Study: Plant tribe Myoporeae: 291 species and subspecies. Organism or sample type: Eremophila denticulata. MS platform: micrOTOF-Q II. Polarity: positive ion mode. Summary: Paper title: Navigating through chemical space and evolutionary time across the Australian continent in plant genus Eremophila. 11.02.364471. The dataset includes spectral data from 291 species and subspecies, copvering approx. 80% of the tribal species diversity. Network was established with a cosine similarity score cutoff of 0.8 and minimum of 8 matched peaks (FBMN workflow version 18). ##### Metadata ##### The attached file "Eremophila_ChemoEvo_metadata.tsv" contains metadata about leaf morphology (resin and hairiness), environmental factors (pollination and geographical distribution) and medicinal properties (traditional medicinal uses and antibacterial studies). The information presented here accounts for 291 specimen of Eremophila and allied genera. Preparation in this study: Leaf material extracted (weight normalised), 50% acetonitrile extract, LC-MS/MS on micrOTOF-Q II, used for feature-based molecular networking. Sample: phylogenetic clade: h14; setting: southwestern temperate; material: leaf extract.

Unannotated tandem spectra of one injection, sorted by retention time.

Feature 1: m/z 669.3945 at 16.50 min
mass	int
353.111	5
391.112	8
437.176	5
455.226	5
467.194	5
477.234	4
481.222	12
482.225	7
503.246	20
504.229	7
505.260	6
521.252	100
522.254	36
523.251	13
524.289	5
549.289	6
615.365	8
633.378	34
634.370	17
635.376	5
651.394	15
652.390	7

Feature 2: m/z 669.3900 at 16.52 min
mass	int
69.070	7
297.177	5
391.135	5
392.132	5
393.122	5
481.227	16
482.237	5
482.304	7
503.251	27
504.234	12
505.258	6
521.249	100
522.253	44
523.262	15
524.284	6
535.297	6
615.355	12
633.369	46
634.372	25
635.389	8
651.398	18
652.354	7

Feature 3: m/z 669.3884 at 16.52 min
mass	int
83.090	6
325.065	6
391.111	10
393.133	8
437.201	6
481.210	17
495.253	7
503.254	18
504.245	16
505.253	16
521.255	100
522.259	45
523.294	12
577.323	7
615.380	19
616.372	9
633.377	57
633.568	9
634.379	34
635.411	8
651.391	21
652.383	9

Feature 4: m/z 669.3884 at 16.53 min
mass	int
123.152	7
198.194	8
391.116	9
481.205	9
481.240	14
482.224	6
503.240	31
503.338	8
505.270	7
507.305	7
521.251	100
522.261	40
523.258	16
535.365	6
578.298	7
603.491	6
615.364	10
633.382	67
634.374	27
635.391	8
651.387	16
651.474	7

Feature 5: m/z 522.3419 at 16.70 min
mass	int
86.093	6
104.107	34
125.027	5
184.073	100
185.078	12
258.124	5
339.302	6

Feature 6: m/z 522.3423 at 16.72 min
mass	int
86.111	5
104.106	28
184.073	100
185.077	9
313.237	5

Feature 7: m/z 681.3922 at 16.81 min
mass	int
191.074	33
205.084	32
215.136	8
219.100	25
257.116	10
259.129	38
260.135	10
269.192	9
273.149	26
274.151	8
291.155	41
292.168	7
313.178	58
315.198	41
316.190	12
331.189	100
332.192	22
349.199	23
367.203	11
609.363	9
627.359	21
645.375	9

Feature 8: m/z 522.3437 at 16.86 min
mass	int
86.095	6
104.107	62
105.110	6
184.073	100
185.081	9
504.356	6

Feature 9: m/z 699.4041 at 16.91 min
mass	int
221.079	47
222.091	10
271.137	11
273.148	21
274.135	9
291.152	8
313.180	68
314.181	15
315.191	39
331.190	56
332.195	11
333.204	100
334.206	22
349.197	13
351.214	16
645.376	12
646.357	12
663.387	27
664.397	9
681.393	90
682.409	40
683.409	13

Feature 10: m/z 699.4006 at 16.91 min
mass	int
221.079	69
273.144	15
285.191	15
291.161	11
313.179	72
314.177	19
315.194	50
331.193	53
332.195	22
333.207	100
334.210	33
349.206	11
351.214	21
627.390	11
628.371	14
645.363	26
646.377	12
663.385	23
664.382	20
681.393	87
682.399	47
683.402	13

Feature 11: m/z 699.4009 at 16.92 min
mass	int
221.083	58
222.084	11
269.193	11
271.131	12
273.146	18
273.186	9
313.178	72
314.180	15
315.195	39
316.193	11
331.189	53
333.207	100
334.210	19
349.203	11
351.210	14
627.361	13
645.368	23
646.379	14
663.383	23
681.397	96
682.401	28
683.400	11

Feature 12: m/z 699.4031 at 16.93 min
mass	int
181.051	10
203.057	12
221.082	44
269.200	10
273.150	16
295.165	10
313.180	68
314.187	13
315.195	43
331.188	47
332.200	13
333.204	100
334.214	23
351.219	14
627.377	14
645.388	16
646.386	18
663.394	22
664.382	14
681.398	81
682.399	36
683.407	12

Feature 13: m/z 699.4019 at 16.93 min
mass	int
221.079	47
271.126	11
273.151	11
285.181	13
313.177	74
314.188	15
315.192	36
316.195	15
331.190	49
332.203	16
333.204	100
334.215	28
349.199	13
351.216	15
627.377	10
645.384	16
646.388	12
663.391	17
664.420	10
681.395	93
682.402	36
683.412	10

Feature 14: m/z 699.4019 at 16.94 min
mass	int
221.081	56
271.130	13
273.152	15
285.188	14
291.155	11
313.178	81
314.185	13
315.193	57
331.190	59
332.186	21
333.206	100
334.213	24
349.202	12
351.232	17
627.368	13
628.369	11
645.399	21
646.376	11
663.378	28
681.406	83
682.395	48
683.400	16

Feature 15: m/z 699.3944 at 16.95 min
mass	int
221.080	53
269.182	11
271.131	11
273.150	15
291.159	11
295.169	9
313.182	88
314.179	22
315.192	74
331.189	45
332.201	21
333.203	95
334.213	30
349.198	11
351.224	12
645.408	21
646.372	16
646.466	8
663.387	20
681.401	100
682.398	54
682.523	15

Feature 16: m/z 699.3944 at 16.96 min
mass	int
207.061	9
221.084	43
271.128	12
273.148	15
285.191	11
291.159	8
313.184	52
314.178	16
315.202	25
331.190	45
332.196	17
333.205	100
334.211	19
349.196	13
352.238	10
645.365	18
646.389	10
663.387	14
681.403	63
681.491	29
682.401	40
683.395	15

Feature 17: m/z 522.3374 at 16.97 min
mass	int
59.983	4
86.096	6
104.106	74
184.073	100
185.075	5
504.358	7

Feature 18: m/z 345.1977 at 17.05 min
mass	int
67.052	7
95.084	7
109.100	8
117.071	8
125.091	7
137.059	26
145.093	8
151.075	39
171.111	6
175.084	14
177.090	11
185.094	19
189.090	9
191.108	20
197.091	11
203.107	38
205.128	16
215.108	11
217.121	100
229.123	20
230.117	9
295.174	14

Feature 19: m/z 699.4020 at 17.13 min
mass	int
191.071	10
221.080	42
269.182	19
271.132	14
273.152	20
285.183	14
291.158	11
313.180	79
314.186	15
315.194	42
331.189	59
332.185	25
333.204	100
334.212	16
349.201	11
351.215	18
627.342	11
645.392	23
646.369	11
663.373	21
681.403	67
682.395	31

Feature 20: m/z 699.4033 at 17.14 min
mass	int
221.083	43
269.187	11
271.132	8
273.145	24
285.188	12
291.155	17
313.180	56
314.186	18
315.196	25
316.197	8
331.188	39
332.183	10
333.205	100
334.208	20
349.202	9
351.215	14
627.375	7
645.378	9
663.382	12
681.395	52
682.394	29
683.415	7

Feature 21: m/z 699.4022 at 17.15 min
mass	int
181.048	12
203.069	9
203.102	9
221.082	33
269.192	11
271.130	14
273.143	17
285.188	15
313.178	66
314.195	14
315.193	45
316.201	8
331.193	41
332.189	19
333.204	100
334.204	19
349.196	13
351.216	17
645.364	19
663.400	21
681.394	70
682.395	31

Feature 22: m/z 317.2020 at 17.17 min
mass	int
71.085	5
107.049	9
133.064	25
134.065	5
143.084	16
147.078	35
161.095	100
162.101	10
163.111	4
171.089	6
173.061	12
177.056	26
187.073	57
188.087	9
191.070	54
192.072	17
201.091	6
205.087	89
205.194	5
206.087	18
219.103	21
220.109	5

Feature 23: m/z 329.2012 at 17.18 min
mass	int
95.047	11
95.086	28
121.066	16
133.101	11
145.065	10
147.083	12
161.097	74
162.098	10
171.079	16
173.093	18
175.110	85
185.094	9
187.112	9
189.126	14
197.092	9
199.108	26
211.104	9
213.127	26
227.139	20
239.148	12
269.188	100
270.192	17

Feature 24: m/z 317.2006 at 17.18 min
mass	int
71.085	10
107.048	7
119.086	5
133.065	17
133.099	5
143.085	6
147.078	26
148.079	5
159.079	6
161.096	91
162.097	8
173.058	21
175.111	11
177.056	21
187.075	42
188.079	6
191.071	51
192.068	7
201.089	6
205.085	100
206.087	11
219.101	25

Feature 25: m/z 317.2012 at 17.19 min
mass	int
71.085	5
91.054	6
107.048	6
119.086	5
133.064	28
146.071	6
147.079	31
159.077	7
161.097	83
162.100	12
173.058	14
174.060	5
175.113	6
177.056	17
187.074	50
188.079	8
191.070	51
192.074	6
201.091	7
205.086	100
206.092	11
219.101	27

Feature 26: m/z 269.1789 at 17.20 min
mass	int
171.076	52
173.096	28
184.086	41
185.105	56
189.126	16
194.027	18
199.113	81
200.125	19
201.141	19
212.112	16
213.129	82
214.136	79
222.272	18
227.143	100
228.145	22
228.198	18
240.148	17
242.163	19
254.198	21

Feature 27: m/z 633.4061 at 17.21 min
mass	int
191.070	16
205.085	100
206.087	12
219.102	16
299.201	15
317.210	44
318.214	12

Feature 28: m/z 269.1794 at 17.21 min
mass	int
117.008	15
147.082	14
170.095	11
171.080	25
173.098	21
183.124	17
185.096	27
189.140	12
195.011	11
198.112	19
199.112	30
200.116	22
201.126	16
213.128	100
214.136	27
215.137	18
225.119	16
226.149	12
227.144	62
227.199	18
240.182	17
241.151	15

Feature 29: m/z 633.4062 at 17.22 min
mass	int
191.071	14
205.086	100
206.088	13
219.102	14
229.159	5
271.203	4
299.200	19
317.212	42
318.216	9

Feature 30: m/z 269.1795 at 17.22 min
mass	int
141.080	15
145.063	17
155.105	13
159.082	31
171.083	51
173.103	15
185.097	23
186.124	14
194.041	18
195.009	15
198.115	19
199.108	81
199.155	17
200.114	13
201.125	21
212.115	14
213.127	100
214.133	44
215.141	29
227.146	60
